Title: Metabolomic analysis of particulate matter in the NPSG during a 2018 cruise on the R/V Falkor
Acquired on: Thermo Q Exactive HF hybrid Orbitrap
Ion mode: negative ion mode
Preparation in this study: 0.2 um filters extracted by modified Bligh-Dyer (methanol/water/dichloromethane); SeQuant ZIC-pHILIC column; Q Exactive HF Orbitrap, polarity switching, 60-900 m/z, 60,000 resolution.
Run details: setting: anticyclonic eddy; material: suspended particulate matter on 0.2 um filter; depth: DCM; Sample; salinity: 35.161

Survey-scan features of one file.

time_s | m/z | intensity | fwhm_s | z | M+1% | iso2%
321 | 132.056 | 8.9e5 | 15 | - | - | -
324 | 106.040 | 5.5e6 | 9 | - | - | -
324 | 107.035 | 1.5e6 | 9 | - | - | -
324 | 109.040 | 1.4e6 | 6 | - | - | -
329 | 94.979 | 6.4e6 | 485 | - | - | -
330 | 60.983 | 1.2e6 | 20 | - | - | -
332 | 61.001 | 7.5e5 | 7 | - | - | -
340 | 106.040 | 7.0e6 | 4 | 1 | 5 | -
340 | 107.035 | 2.2e6 | 4 | - | - | -
340 | 132.056 | 1.4e6 | 4 | - | - | -
340 | 109.040 | 1.1e6 | 8 | - | - | -
340 | 91.029 | 9.7e5 | 4 | - | - | -
340 | 120.056 | 7.1e5 | 4 | - | - | -
340 | 130.040 | 6.3e5 | 4 | - | - | -
355 | 277.130 | 9.8e5 | 148 | - | - | -
356 | 107.035 | 1.7e6 | 4 | - | - | -
356 | 132.056 | 1.2e6 | 5 | - | - | -
356 | 109.040 | 1.1e6 | 6 | - | - | -
356 | 60.983 | 7.4e5 | 8 | - | - | -
357 | 106.040 | 6.7e6 | 5 | 1 | 6 | -
357 | 91.029 | 8.7e5 | 5 | - | - | -
357 | 145.051 | 7.2e5 | 5 | - | - | -
360 | 60.983 | 1.0e6 | 26 | - | - | -
378 | 60.983 | 1.2e6 | 8 | - | - | -
379 | 106.040 | 5.6e6 | 12 | - | - | -
379 | 107.035 | 1.4e6 | 12 | - | - | -
379 | 132.056 | 1.1e6 | 12 | - | - | -
379 | 120.056 | 6.2e5 | 5 | - | - | -
383 | 61.017 | 6.9e5 | 17 | - | - | -
389 | 61.001 | 1.2e6 | 9 | - | - | -
391 | 60.967 | 6.4e5 | 17 | - | - | -
393 | 60.983 | 1.1e6 | 22 | - | - | -
393 | 100.984 | 9.2e5 | 89 | - | - | -
400 | 153.039 | 9.8e5 | 16 | - | - | -
402 | 150.041 | 2.1e6 | 14 | - | - | -
405 | 60.008 | 1.6e6 | 139 | - | - | -
405 | 156.012 | 1.3e6 | 87 | 1 | 9 | 8
406 | 61.001 | 1.1e6 | 19 | - | - | -
407 | 106.040 | 5.9e6 | 36 | - | - | -
407 | 83.024 | 2.1e6 | 8 | - | - | -
